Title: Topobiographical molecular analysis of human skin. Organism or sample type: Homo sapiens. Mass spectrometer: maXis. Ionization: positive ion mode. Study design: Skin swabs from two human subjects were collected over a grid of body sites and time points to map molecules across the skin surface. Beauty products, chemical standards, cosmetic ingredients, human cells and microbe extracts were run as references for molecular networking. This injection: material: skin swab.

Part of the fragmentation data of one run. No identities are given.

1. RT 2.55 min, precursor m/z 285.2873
<pre>
283.152 = 100
163.147 = 67
135.115 = 52
115.075 = 49
139.110 = 46
125.096 = 41
107.087 = 39
117.091 = 39
265.143 = 36
123.117 = 35
103.076 = 33
111.082 = 33
215.197 = 33
109.101 = 32
191.178 = 31
131.102 = 29
159.139 = 29
167.140 = 29
201.182 = 28
153.130 = 26
265.255 = 25
187.180 = 25
89.059 = 23
173.153 = 23
151.154 = 22
229.218 = 22
177.161 = 20
97.101 = 19
</pre>

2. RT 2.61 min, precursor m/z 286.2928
<pre>
117.090 = 100
103.073 = 85
145.120 = 75
215.198 = 67
153.122 = 64
135.047 = 54
159.135 = 52
95.084 = 51
173.148 = 49
248.252 = 44
111.079 = 43
125.094 = 43
101.056 = 41
200.101 = 41
221.120 = 39
247.228 = 39
137.129 = 38
267.159 = 38
125.110 = 36
143.104 = 36
216.119 = 34
226.016 = 34
235.078 = 34
261.242 = 34
104.075 = 33
123.116 = 33
151.141 = 33
177.166 = 33
</pre>

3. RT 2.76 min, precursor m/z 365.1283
<pre>
202.105 = 100
363.147 = 64
187.112 = 48
223.815 = 45
291.188 = 43
309.957 = 43
165.024 = 41
327.198 = 41
152.967 = 40
171.083 = 40
228.077 = 40
187.036 = 38
199.095 = 38
273.103 = 38
293.165 = 38
335.230 = 38
209.058 = 36
167.069 = 35
241.072 = 35
264.139 = 35
363.197 = 35
157.099 = 33
236.133 = 33
341.175 = 33
342.072 = 33
174.990 = 29
345.177 = 29
317.734 = 22
</pre>

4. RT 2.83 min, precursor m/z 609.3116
<pre>
609.307 = 100
303.088 = 17
267.157 = 9
304.089 = 8
353.180 = 8
584.212 = 7
195.032 = 6
271.253 = 6
220.987 = 5
239.112 = 5
275.114 = 5
465.136 = 5
153.019 = 5
278.130 = 5
321.134 = 5
395.102 = 5
351.170 = 5
372.248 = 5
486.651 = 5
594.381 = 5
606.367 = 5
266.146 = 5
368.201 = 5
417.254 = 5
586.001 = 5
177.059 = 5
217.190 = 5
225.075 = 5
</pre>

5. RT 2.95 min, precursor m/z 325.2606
<pre>
285.277 = 100
163.131 = 25
286.281 = 18
267.267 = 17
303.289 = 16
103.075 = 10
137.056 = 10
163.078 = 7
287.283 = 7
123.083 = 7
194.042 = 7
193.193 = 6
115.077 = 6
131.047 = 6
135.114 = 5
195.140 = 5
111.117 = 5
137.131 = 5
150.136 = 5
173.044 = 5
201.186 = 5
232.048 = 5
268.262 = 5
108.074 = 5
123.123 = 5
145.121 = 5
167.144 = 5
282.103 = 5
</pre>

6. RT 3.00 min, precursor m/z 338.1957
<pre>
329.186 = 100
199.130 = 51
306.091 = 46
188.101 = 44
185.119 = 39
155.097 = 38
260.067 = 38
315.879 = 38
318.198 = 38
145.048 = 36
329.677 = 36
218.018 = 34
243.030 = 34
295.194 = 34
323.150 = 34
210.152 = 33
241.135 = 33
245.078 = 33
287.053 = 33
118.995 = 31
125.988 = 31
319.185 = 31
336.182 = 25
</pre>

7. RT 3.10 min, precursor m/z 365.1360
<pre>
365.135 = 100
362.690 = 12
326.230 = 11
301.202 = 10
363.174 = 10
146.908 = 9
252.205 = 9
119.045 = 9
167.068 = 8
338.716 = 8
305.149 = 8
232.133 = 8
235.087 = 8
243.026 = 8
135.114 = 7
300.020 = 7
124.078 = 7
174.094 = 7
192.070 = 7
161.091 = 7
243.095 = 7
251.199 = 7
280.229 = 7
308.213 = 7
362.193 = 6
363.213 = 6
295.183 = 5
</pre>

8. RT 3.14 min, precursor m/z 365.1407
<pre>
365.135 = 100
133.081 = 13
363.183 = 10
219.123 = 9
232.166 = 9
248.133 = 9
363.261 = 9
345.164 = 8
193.140 = 8
197.125 = 7
184.162 = 7
247.057 = 7
326.238 = 7
127.072 = 7
167.076 = 7
263.103 = 7
308.227 = 7
137.055 = 6
153.049 = 6
319.217 = 6
327.238 = 6
348.014 = 6
309.215 = 6
347.082 = 5
</pre>

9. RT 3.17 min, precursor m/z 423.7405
<pre>
415.221 = 100
423.738 = 38
412.746 = 34
415.725 = 31
404.233 = 30
413.246 = 21
296.150 = 17
416.230 = 13
404.733 = 12
318.160 = 11
393.203 = 10
241.136 = 9
189.046 = 9
230.117 = 9
331.166 = 9
373.991 = 9
157.089 = 8
304.163 = 8
109.108 = 8
144.074 = 8
267.123 = 8
340.179 = 8
420.146 = 8
421.761 = 8
173.078 = 8
177.111 = 8
260.106 = 8
307.180 = 8
</pre>

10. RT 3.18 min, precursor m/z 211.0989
<pre>
149.058 = 100
105.033 = 36
150.062 = 14
123.114 = 12
98.983 = 8
149.094 = 8
178.115 = 8
200.014 = 8
133.101 = 8
132.089 = 8
165.926 = 7
181.846 = 7
105.071 = 7
151.065 = 7
176.151 = 7
191.183 = 7
209.118 = 7
150.143 = 7
163.108 = 7
106.035 = 6
125.983 = 6
181.118 = 6
191.100 = 6
209.153 = 6
</pre>

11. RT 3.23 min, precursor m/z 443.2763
<pre>
233.077 = 100
437.238 = 33
234.079 = 29
434.759 = 27
426.247 = 21
316.190 = 17
177.113 = 15
435.252 = 15
437.734 = 12
192.991 = 11
125.976 = 10
427.242 = 10
296.152 = 10
283.172 = 10
257.142 = 9
426.735 = 8
440.752 = 8
111.079 = 8
341.190 = 8
349.183 = 8
409.249 = 8
428.114 = 8
435.768 = 8
133.083 = 7
307.675 = 7
391.242 = 7
433.160 = 7
131.088 = 7
</pre>

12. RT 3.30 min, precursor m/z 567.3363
<pre>
567.328 = 100
565.297 = 19
133.083 = 14
565.266 = 12
231.171 = 11
382.222 = 11
149.095 = 11
316.176 = 10
265.144 = 10
331.216 = 10
393.207 = 10
216.108 = 9
221.137 = 9
235.029 = 9
303.156 = 9
471.270 = 9
501.036 = 9
121.027 = 9
129.968 = 9
438.239 = 9
545.309 = 9
564.823 = 9
133.099 = 8
137.059 = 8
163.078 = 8
392.750 = 8
468.249 = 8
481.253 = 8
</pre>

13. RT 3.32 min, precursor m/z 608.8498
<pre>
608.843 = 100
597.862 = 47
600.835 = 45
177.112 = 40
606.367 = 36
600.336 = 31
606.864 = 31
437.236 = 22
349.178 = 21
365.131 = 21
598.853 = 20
305.159 = 18
598.357 = 16
394.260 = 14
267.161 = 13
350.176 = 13
445.738 = 13
169.133 = 12
184.076 = 12
589.850 = 12
144.122 = 12
559.802 = 12
601.340 = 12
185.086 = 11
239.141 = 11
287.144 = 11
311.188 = 11
565.289 = 11
</pre>

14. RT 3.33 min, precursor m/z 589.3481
<pre>
589.342 = 100
586.830 = 26
567.333 = 18
133.088 = 15
536.299 = 15
587.339 = 15
283.173 = 15
337.108 = 11
155.070 = 11
316.166 = 11
360.211 = 11
325.166 = 9
467.217 = 9
475.208 = 9
547.159 = 9
400.252 = 9
419.214 = 9
492.787 = 9
582.883 = 9
210.083 = 8
330.035 = 8
542.440 = 8
573.259 = 8
580.834 = 8
587.144 = 8
587.202 = 8
112.045 = 8
165.070 = 8
</pre>

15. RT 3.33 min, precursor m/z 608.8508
<pre>
608.843 = 100
133.086 = 52
606.371 = 49
600.337 = 39
597.850 = 38
606.866 = 32
589.343 = 16
598.359 = 14
600.835 = 14
337.105 = 14
437.234 = 14
287.151 = 12
601.353 = 12
366.133 = 12
382.223 = 12
434.717 = 12
485.292 = 12
192.067 = 12
243.051 = 11
571.719 = 11
606.303 = 11
111.043 = 11
151.036 = 11
289.102 = 11
305.151 = 11
365.212 = 11
391.223 = 11
393.204 = 11
</pre>

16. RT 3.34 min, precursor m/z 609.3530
<pre>
600.334 = 100
601.343 = 97
437.238 = 88
607.369 = 67
606.376 = 65
598.355 = 46
589.838 = 45
349.176 = 43
151.036 = 42
295.150 = 40
393.207 = 39
305.156 = 38
261.126 = 35
597.850 = 35
600.838 = 35
607.120 = 33
527.144 = 29
547.272 = 29
144.074 = 28
301.138 = 28
374.223 = 28
587.326 = 28
560.193 = 27
601.782 = 27
606.870 = 27
128.087 = 26
133.084 = 26
181.081 = 26
</pre>

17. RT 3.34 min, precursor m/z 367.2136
<pre>
365.134 = 100
365.187 = 16
251.123 = 12
122.102 = 7
255.118 = 7
259.139 = 7
181.046 = 6
193.088 = 6
265.134 = 6
276.038 = 6
118.032 = 6
123.114 = 6
133.101 = 6
209.121 = 6
350.165 = 6
175.069 = 6
230.024 = 6
268.164 = 6
293.135 = 6
331.191 = 6
309.179 = 5
</pre>

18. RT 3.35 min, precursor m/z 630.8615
<pre>
630.857 = 100
628.880 = 49
622.341 = 45
628.384 = 42
133.084 = 29
622.840 = 25
619.864 = 21
620.359 = 16
437.241 = 15
629.200 = 14
611.348 = 13
195.118 = 12
393.214 = 10
623.347 = 10
369.110 = 10
612.383 = 9
272.158 = 9
317.110 = 9
535.286 = 9
157.082 = 8
261.116 = 8
113.064 = 8
283.132 = 8
363.027 = 8
433.168 = 8
589.337 = 8
598.159 = 8
605.685 = 8
</pre>

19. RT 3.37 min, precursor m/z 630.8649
<pre>
630.858 = 100
628.383 = 40
622.346 = 31
628.878 = 23
619.864 = 20
620.364 = 19
133.084 = 17
481.263 = 15
243.113 = 15
620.872 = 15
622.846 = 15
611.350 = 15
437.230 = 11
165.054 = 9
161.056 = 9
137.056 = 9
629.267 = 8
221.134 = 8
235.148 = 8
321.106 = 8
536.819 = 8
95.045 = 8
231.083 = 8
295.129 = 8
332.992 = 8
482.275 = 8
612.368 = 8
225.108 = 7
</pre>

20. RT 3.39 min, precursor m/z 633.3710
<pre>
633.362 = 100
622.343 = 34
630.869 = 31
631.858 = 22
113.057 = 17
631.357 = 16
337.108 = 15
622.842 = 15
623.340 = 13
631.309 = 13
133.087 = 13
630.345 = 12
365.132 = 11
585.270 = 11
111.044 = 10
276.151 = 10
629.379 = 10
477.323 = 10
559.325 = 10
630.839 = 10
406.180 = 9
526.294 = 9
559.491 = 9
272.164 = 9
371.232 = 9
417.233 = 9
101.077 = 9
277.101 = 9
</pre>

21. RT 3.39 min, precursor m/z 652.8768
<pre>
652.870 = 100
650.394 = 56
641.877 = 36
642.391 = 32
644.854 = 29
650.898 = 28
644.360 = 22
337.103 = 21
642.886 = 17
133.087 = 16
633.373 = 14
339.113 = 13
437.240 = 13
338.101 = 13
151.095 = 11
315.162 = 10
331.195 = 10
132.085 = 10
635.333 = 10
644.928 = 10
545.955 = 9
459.296 = 9
210.109 = 8
222.111 = 8
249.142 = 8
261.132 = 8
393.203 = 8
151.038 = 8
</pre>

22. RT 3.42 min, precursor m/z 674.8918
<pre>
674.884 = 100
672.404 = 62
663.892 = 39
672.909 = 35
664.897 = 23
664.397 = 22
666.871 = 20
667.366 = 19
313.091 = 16
419.220 = 16
666.378 = 14
177.110 = 13
569.314 = 13
151.040 = 13
169.053 = 12
415.186 = 12
671.314 = 11
239.141 = 11
665.403 = 11
393.210 = 10
365.138 = 10
211.171 = 9
545.630 = 9
655.378 = 9
217.106 = 9
243.124 = 9
363.185 = 8
481.256 = 8
</pre>

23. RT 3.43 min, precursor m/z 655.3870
<pre>
655.379 = 100
652.869 = 44
653.370 = 40
133.088 = 26
177.109 = 15
437.237 = 12
611.367 = 12
652.336 = 10
221.146 = 10
635.218 = 10
653.829 = 10
315.032 = 9
372.210 = 9
422.852 = 9
481.266 = 9
239.152 = 9
272.148 = 9
115.038 = 8
137.062 = 8
339.089 = 8
366.178 = 8
367.202 = 8
389.176 = 8
604.316 = 8
618.711 = 8
648.713 = 8
134.083 = 8
235.093 = 8
</pre>

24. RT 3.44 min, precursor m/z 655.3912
<pre>
133.083 = 100
558.319 = 84
287.141 = 80
652.870 = 80
653.172 = 80
338.109 = 78
653.368 = 73
327.202 = 71
459.273 = 65
641.227 = 59
470.252 = 57
281.169 = 53
395.208 = 51
462.040 = 51
525.287 = 51
105.034 = 49
177.113 = 49
493.296 = 49
150.085 = 47
373.158 = 47
392.194 = 47
452.128 = 47
537.602 = 47
644.348 = 47
653.421 = 47
121.067 = 45
223.084 = 45
244.134 = 45
</pre>

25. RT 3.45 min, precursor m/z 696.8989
<pre>
696.894 = 100
694.421 = 62
685.905 = 22
133.086 = 22
688.883 = 19
686.914 = 18
694.919 = 18
481.253 = 17
111.044 = 16
393.200 = 15
688.376 = 13
686.404 = 12
676.305 = 11
261.133 = 10
521.258 = 9
157.101 = 9
130.045 = 9
372.110 = 9
463.253 = 8
141.111 = 8
195.125 = 8
380.867 = 8
421.219 = 8
690.420 = 8
121.086 = 8
155.107 = 8
349.182 = 8
380.188 = 8
</pre>

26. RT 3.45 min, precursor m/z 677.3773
<pre>
677.387 = 100
365.133 = 27
151.039 = 25
674.883 = 21
133.083 = 16
675.390 = 16
313.091 = 14
137.059 = 11
674.345 = 11
365.192 = 11
337.099 = 10
480.281 = 10
652.349 = 10
181.054 = 10
177.109 = 9
295.080 = 9
393.212 = 8
603.353 = 8
339.184 = 8
397.730 = 8
667.194 = 8
265.138 = 8
444.911 = 8
217.114 = 7
369.836 = 7
463.268 = 7
666.363 = 7
162.135 = 7
</pre>

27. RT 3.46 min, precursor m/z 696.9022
<pre>
696.896 = 100
694.422 = 60
694.921 = 56
685.908 = 23
133.084 = 23
177.116 = 21
686.415 = 19
393.218 = 11
686.907 = 10
525.291 = 10
481.263 = 9
690.405 = 9
565.286 = 8
688.375 = 8
688.888 = 8
394.210 = 8
689.399 = 8
221.108 = 7
221.137 = 7
379.228 = 7
689.885 = 7
155.072 = 7
375.202 = 7
436.248 = 7
217.100 = 6
385.237 = 6
199.101 = 6
335.682 = 6
</pre>

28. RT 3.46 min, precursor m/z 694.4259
<pre>
694.420 = 100
685.905 = 46
437.234 = 26
133.086 = 24
688.386 = 16
686.409 = 15
687.406 = 14
295.078 = 13
525.290 = 12
351.217 = 11
394.209 = 11
199.103 = 10
313.089 = 9
686.915 = 9
305.157 = 9
91.056 = 8
157.087 = 8
221.141 = 8
349.182 = 8
481.262 = 8
679.395 = 8
565.300 = 8
687.907 = 8
156.942 = 8
168.100 = 8
306.188 = 8
351.175 = 8
540.224 = 8
</pre>

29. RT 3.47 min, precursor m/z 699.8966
<pre>
696.898 = 100
697.903 = 73
697.396 = 53
697.246 = 46
696.369 = 19
181.047 = 17
481.263 = 17
688.393 = 15
305.150 = 14
343.089 = 13
698.253 = 13
144.074 = 12
372.198 = 12
139.076 = 12
406.685 = 11
679.893 = 11
195.110 = 11
249.146 = 11
637.342 = 11
644.361 = 11
677.379 = 11
696.743 = 11
101.057 = 10
116.066 = 10
133.085 = 10
215.063 = 10
251.073 = 10
343.117 = 10
</pre>

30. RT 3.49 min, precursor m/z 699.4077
<pre>
699.405 = 100
697.247 = 56
696.894 = 37
133.084 = 36
697.401 = 21
337.111 = 21
437.231 = 11
287.175 = 10
343.106 = 9
696.273 = 9
305.161 = 9
177.116 = 9
411.168 = 9
637.770 = 9
687.363 = 9
688.392 = 9
689.389 = 9
696.718 = 9
182.042 = 8
306.160 = 8
478.284 = 8
545.226 = 8
695.938 = 8
111.039 = 8
265.132 = 8
279.099 = 8
438.273 = 8
670.156 = 8
</pre>

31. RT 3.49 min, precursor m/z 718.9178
<pre>
718.911 = 100
716.437 = 82
716.935 = 46
393.213 = 26
437.228 = 25
133.084 = 20
349.181 = 19
177.107 = 17
111.043 = 15
708.417 = 15
708.917 = 15
345.212 = 13
635.289 = 13
305.153 = 12
707.916 = 12
710.411 = 12
469.037 = 12
232.121 = 11
129.104 = 10
182.053 = 10
343.097 = 10
710.899 = 10
90.067 = 10
145.056 = 10
539.148 = 10
547.280 = 10
199.096 = 10
325.682 = 10
</pre>

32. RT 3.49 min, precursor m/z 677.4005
<pre>
313.090 = 100
151.038 = 77
137.059 = 31
674.878 = 25
677.400 = 24
365.133 = 21
314.088 = 16
295.074 = 15
133.085 = 15
327.161 = 13
337.098 = 13
331.104 = 12
133.066 = 12
152.040 = 12
675.388 = 12
471.197 = 12
163.075 = 11
169.047 = 11
203.108 = 10
675.260 = 10
363.175 = 9
281.069 = 9
345.166 = 9
390.185 = 8
283.122 = 8
305.066 = 8
319.131 = 8
333.164 = 8
</pre>

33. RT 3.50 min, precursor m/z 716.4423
<pre>
707.928 = 100
157.096 = 79
181.047 = 79
349.181 = 73
371.216 = 73
481.257 = 71
133.085 = 67
177.108 = 60
708.938 = 58
710.897 = 58
361.151 = 52
617.905 = 52
696.371 = 52
708.430 = 52
111.042 = 48
217.107 = 46
552.329 = 46
91.041 = 44
131.070 = 44
155.067 = 44
195.118 = 44
317.163 = 44
437.232 = 44
512.984 = 44
714.495 = 44
221.111 = 42
283.175 = 42
284.080 = 42
</pre>

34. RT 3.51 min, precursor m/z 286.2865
<pre>
109.099 = 100
130.049 = 92
201.184 = 90
131.104 = 87
215.197 = 79
229.215 = 79
139.115 = 77
249.193 = 64
283.196 = 64
205.190 = 59
148.915 = 56
195.171 = 56
209.190 = 56
243.225 = 56
99.074 = 54
202.190 = 54
257.069 = 54
266.254 = 54
182.163 = 51
191.172 = 51
269.263 = 51
107.059 = 49
196.175 = 49
240.162 = 49
247.244 = 49
251.164 = 49
268.150 = 46
145.119 = 44
</pre>

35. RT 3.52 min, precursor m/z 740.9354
<pre>
738.445 = 100
738.946 = 65
729.935 = 16
730.927 = 15
261.136 = 15
481.260 = 15
732.412 = 14
739.228 = 14
525.289 = 13
133.084 = 12
177.112 = 11
244.122 = 11
732.914 = 11
325.199 = 10
276.061 = 10
89.062 = 9
209.121 = 9
179.103 = 8
228.140 = 8
243.123 = 8
736.218 = 8
569.313 = 8
283.176 = 7
451.262 = 7
695.227 = 7
173.060 = 7
382.242 = 7
627.739 = 7
</pre>

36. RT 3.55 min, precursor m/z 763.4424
<pre>
763.436 = 100
760.458 = 94
760.962 = 84
761.455 = 33
754.445 = 30
133.085 = 28
349.182 = 26
181.044 = 25
755.436 = 23
155.067 = 20
525.288 = 19
177.111 = 19
752.432 = 19
393.207 = 18
437.228 = 18
168.077 = 17
345.138 = 17
481.259 = 16
357.138 = 15
467.140 = 14
680.271 = 13
147.046 = 13
369.134 = 13
547.619 = 13
715.064 = 13
719.212 = 13
743.974 = 13
117.092 = 12
</pre>

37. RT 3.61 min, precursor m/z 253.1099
<pre>
253.107 = 100
170.049 = 17
177.099 = 15
172.043 = 12
128.022 = 12
153.021 = 12
125.107 = 11
155.022 = 9
251.161 = 9
251.130 = 9
109.099 = 8
125.130 = 8
230.114 = 8
140.999 = 8
167.127 = 7
209.976 = 7
154.029 = 7
130.016 = 7
139.005 = 7
235.170 = 7
240.930 = 7
133.062 = 6
235.148 = 6
237.218 = 6
167.956 = 6
195.039 = 6
178.102 = 5
219.210 = 5
</pre>

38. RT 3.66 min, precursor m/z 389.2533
<pre>
389.248 = 100
149.021 = 29
337.108 = 18
167.033 = 15
192.074 = 14
339.118 = 14
234.064 = 13
338.110 = 13
387.233 = 12
121.069 = 12
279.122 = 11
305.075 = 11
162.105 = 10
191.068 = 10
369.228 = 10
107.049 = 9
143.110 = 9
159.074 = 9
165.131 = 9
206.162 = 9
249.048 = 9
342.131 = 9
205.064 = 9
207.057 = 9
291.208 = 9
304.132 = 9
178.083 = 9
311.208 = 9
</pre>

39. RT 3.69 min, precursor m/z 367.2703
<pre>
365.134 = 100
175.129 = 20
365.195 = 15
349.113 = 12
251.120 = 10
309.231 = 10
365.285 = 10
349.028 = 9
117.091 = 9
149.051 = 8
243.096 = 8
249.152 = 8
267.156 = 8
317.199 = 8
332.227 = 8
107.086 = 8
307.160 = 8
342.105 = 8
218.164 = 7
231.135 = 7
252.098 = 7
259.180 = 7
341.201 = 7
157.100 = 7
193.046 = 7
224.140 = 7
248.139 = 7
261.146 = 7
</pre>

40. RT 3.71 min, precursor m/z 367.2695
<pre>
365.135 = 100
225.107 = 10
365.198 = 9
195.107 = 9
149.129 = 7
196.114 = 7
117.094 = 6
161.099 = 6
285.130 = 6
361.083 = 6
121.106 = 6
123.037 = 6
181.118 = 6
193.129 = 6
365.372 = 6
285.275 = 5
349.208 = 5
</pre>

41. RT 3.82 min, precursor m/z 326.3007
<pre>
285.276 = 100
286.280 = 24
267.265 = 20
303.290 = 19
117.092 = 15
249.260 = 10
135.017 = 8
230.211 = 8
139.106 = 7
215.203 = 7
159.122 = 7
186.105 = 7
265.245 = 7
125.092 = 7
279.169 = 7
285.197 = 7
101.061 = 6
105.075 = 6
124.116 = 6
149.131 = 6
154.128 = 6
174.094 = 6
178.126 = 6
184.092 = 6
267.159 = 6
109.101 = 6
137.134 = 6
187.090 = 6
</pre>

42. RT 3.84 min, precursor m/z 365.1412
<pre>
363.169 = 100
243.099 = 59
149.022 = 41
133.060 = 39
153.095 = 37
307.191 = 37
129.068 = 36
274.040 = 36
125.054 = 34
131.109 = 32
223.895 = 32
293.251 = 32
340.130 = 32
</pre>

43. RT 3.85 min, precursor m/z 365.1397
<pre>
365.135 = 100
363.222 = 14
342.179 = 10
363.251 = 7
363.165 = 6
362.221 = 6
253.099 = 6
110.067 = 5
180.183 = 5
115.055 = 5
117.002 = 5
123.041 = 5
99.044 = 5
186.104 = 5
189.086 = 5
247.125 = 5
316.049 = 5
</pre>

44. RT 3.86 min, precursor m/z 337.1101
<pre>
335.182 = 100
143.085 = 62
229.066 = 60
279.058 = 60
297.059 = 57
270.092 = 52
105.030 = 50
218.088 = 50
297.196 = 50
180.076 = 48
305.166 = 48
225.087 = 45
254.011 = 45
308.017 = 45
335.216 = 40
</pre>

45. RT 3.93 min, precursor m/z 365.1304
<pre>
365.134 = 100
158.087 = 8
323.143 = 8
130.075 = 7
259.100 = 7
96.089 = 7
151.109 = 7
185.016 = 7
175.142 = 7
305.170 = 7
199.093 = 6
234.112 = 6
272.171 = 6
311.215 = 6
339.118 = 6
167.073 = 6
363.174 = 5
363.223 = 5
</pre>

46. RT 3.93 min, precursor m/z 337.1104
<pre>
331.209 = 100
335.182 = 91
335.220 = 85
329.204 = 79
221.960 = 67
301.168 = 67
150.126 = 64
303.100 = 64
99.038 = 61
125.101 = 61
239.245 = 58
275.164 = 58
295.136 = 58
307.149 = 58
313.080 = 58
319.190 = 49
</pre>

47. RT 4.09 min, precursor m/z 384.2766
<pre>
384.274 = 100
206.168 = 12
99.084 = 8
294.201 = 8
125.094 = 8
306.077 = 7
179.008 = 7
167.071 = 7
234.073 = 7
235.111 = 7
256.196 = 7
325.213 = 7
110.023 = 6
146.969 = 6
165.080 = 6
191.024 = 6
223.171 = 6
315.093 = 6
341.102 = 6
144.100 = 6
146.061 = 6
164.118 = 6
191.142 = 6
260.151 = 6
350.210 = 6
361.162 = 6
345.250 = 6
381.187 = 4
</pre>

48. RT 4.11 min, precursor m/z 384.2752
<pre>
384.272 = 100
223.167 = 12
360.247 = 8
313.196 = 8
131.072 = 7
141.092 = 7
142.083 = 7
171.102 = 7
325.193 = 7
130.075 = 6
133.019 = 6
240.183 = 6
205.158 = 6
277.110 = 6
358.217 = 6
331.212 = 6
349.245 = 6
119.082 = 6
368.209 = 6
369.243 = 6
153.090 = 5
195.102 = 5
201.104 = 5
267.120 = 5
326.163 = 5
351.263 = 5
382.020 = 5
382.114 = 5
</pre>

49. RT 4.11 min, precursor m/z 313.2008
<pre>
313.197 = 100
149.059 = 14
155.104 = 10
223.066 = 7
105.034 = 6
227.060 = 6
151.114 = 6
279.192 = 6
293.217 = 6
254.125 = 6
98.979 = 5
99.046 = 5
117.067 = 5
106.035 = 5
150.070 = 5
157.119 = 5
257.177 = 5
213.021 = 5
311.264 = 5
277.224 = 4
295.190 = 4
</pre>

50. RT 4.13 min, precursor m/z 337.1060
<pre>
337.103 = 100
335.215 = 15
285.150 = 9
304.160 = 9
211.101 = 9
237.973 = 9
293.220 = 9
313.196 = 9
334.223 = 9
122.099 = 8
155.184 = 8
209.116 = 8
238.096 = 8
297.066 = 8
335.127 = 7
331.213 = 6
</pre>

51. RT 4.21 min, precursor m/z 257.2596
<pre>
239.130 = 100
209.119 = 80
163.072 = 74
103.077 = 56
171.137 = 54
125.095 = 50
101.058 = 48
105.036 = 48
130.070 = 48
237.214 = 48
238.228 = 46
131.109 = 44
225.150 = 44
145.119 = 42
227.150 = 42
238.255 = 42
149.130 = 40
167.148 = 40
187.165 = 40
195.167 = 40
201.187 = 40
109.099 = 38
136.838 = 38
150.131 = 38
213.918 = 38
236.928 = 38
253.172 = 38
253.907 = 38
</pre>
